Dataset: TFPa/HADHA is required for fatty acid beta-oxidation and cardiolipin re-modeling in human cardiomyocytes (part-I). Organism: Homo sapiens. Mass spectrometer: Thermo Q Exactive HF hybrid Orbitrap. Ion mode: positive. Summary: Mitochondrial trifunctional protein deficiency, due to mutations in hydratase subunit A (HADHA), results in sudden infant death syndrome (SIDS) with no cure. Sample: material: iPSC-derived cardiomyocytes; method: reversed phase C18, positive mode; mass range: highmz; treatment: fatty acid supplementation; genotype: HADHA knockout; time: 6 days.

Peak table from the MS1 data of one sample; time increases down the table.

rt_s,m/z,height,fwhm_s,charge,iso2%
297,1527.617,2.0e6,4,2,-
297,1538.617,1.5e6,3,1,33
297,1529.130,8.9e5,3,-,-
297,1448.069,8.7e5,3,1,-
297,1543.592,7.7e5,2,1,-
297,1619.091,5.8e5,3,-,-
297,1555.102,5.4e5,2,-,-
297,1535.111,4.7e5,7,-,-
297,1502.111,4.6e5,3,-,-
298,1277.769,6.2e5,3,1,-
298,1551.618,5.1e5,2,1,-
298,1542.147,7.6e7,3,1,48
298,1498.085,6.8e6,4,1,-
298,1564.130,2.5e6,3,1,-
298,1543.320,9.3e5,2,-,-
298,1542.373,7.0e5,2,1,-
299,1533.107,1.6e6,4,1,-
299,1623.138,1.5e6,4,1,22
299,1528.036,1.4e6,5,1,-
299,1578.056,9.7e5,4,-,-
299,1474.107,8.1e5,2,-,-
299,1520.058,7.8e5,2,1,-
299,1554.134,7.1e5,6,-,-
299,1478.122,6.9e5,9,1,-
299,1566.643,4.9e5,3,-,-
299,1555.612,4.4e5,3,-,-
299,1577.629,4.4e5,4,1,-
300,1590.648,4.8e5,2,1,-
300,1568.163,1.2e8,3,1,49
300,1524.100,2.1e7,3,1,48
300,1590.144,3.9e6,4,1,-
300,1504.132,3.6e6,3,1,40
300,1618.180,3.5e6,4,1,57
300,1480.035,3.2e6,3,1,-
300,1546.072,2.4e6,4,1,-
300,1559.126,1.2e6,4,1,-
300,1568.395,9.8e5,4,1,48
300,1475.089,7.6e5,7,-,-
300,1579.064,7.2e5,6,-,-
300,1582.113,6.0e5,4,1,39
300,1568.612,5.8e5,4,1,41
300,1472.062,5.3e5,3,1,-
300,1570.273,5.3e5,3,-,-
300,1580.155,4.6e5,4,-,-
301,1673.158,1.0e6,3,1,56
301,1629.098,7.2e5,3,1,46
302,1506.049,2.5e6,3,1,53
302,1604.087,6.8e5,7,1,-
302,1476.120,4.7e5,7,-,-
303,1655.111,3.0e6,3,1,52
303,1677.096,6.2e5,3,1,52
303,1532.072,2.0e7,3,1,49
303,1554.050,3.1e6,4,1,-
303,1574.112,2.3e6,8,1,-
305,1550.135,3.8e7,3,1,47
305,1482.052,6.2e6,3,1,51
305,1594.178,4.2e6,6,1,44
305,1530.151,3.0e6,3,1,-
305,1514.054,2.6e6,3,1,34
305,1558.084,2.6e6,3,1,52
305,1572.088,2.6e6,5,1,-
305,1512.115,1.4e6,4,1,-
305,1504.033,8.2e5,3,1,-
305,1541.075,5.9e5,4,-,-
305,1500.101,4.6e6,4,1,43
305,1522.083,7.2e5,3,1,-
305,1432.037,6.5e5,3,1,35
305,1464.038,6.3e5,3,1,51
306,1509.075,6.7e5,2,1,25
306,1590.149,6.7e5,2,1,-
307,1576.161,6.5e6,4,1,-
307,1598.133,2.0e6,3,1,49
307,1580.080,1.8e6,4,1,49
307,1606.103,1.0e6,6,1,50
307,1602.076,4.4e5,5,1,-
307,1628.110,2.7e6,3,1,54
307,1562.071,1.0e6,3,1,49
307,1530.058,1.0e6,2,1,-
307,1652.109,7.9e5,3,1,45
307,1209.783,7.3e5,3,1,35
307,1235.799,5.3e5,3,1,31
308,1490.054,5.2e5,3,1,51
308,1588.084,4.9e5,5,1,-
309,1556.086,2.7e6,4,1,60
309,1624.156,4.5e5,5,1,44
310,1602.184,2.2e6,4,1,-
310,1484.068,2.0e6,3,1,43
310,1517.076,6.6e5,3,1,27
310,1620.199,1.3e6,3,1,48
310,1586.190,6.4e5,6,-,-
310,1506.055,5.2e5,3,1,-
310,1579.078,5.1e5,3,-,-
310,1552.166,5.8e6,4,1,49
310,1578.183,5.2e6,7,1,44
310,1560.176,3.0e6,3,1,-
310,1528.159,1.3e6,3,-,-
312,1536.175,6.8e6,3,1,49
312,1510.156,5.0e6,3,1,52
312,1484.136,1.0e6,2,1,-
312,1587.196,5.5e5,4,-,-
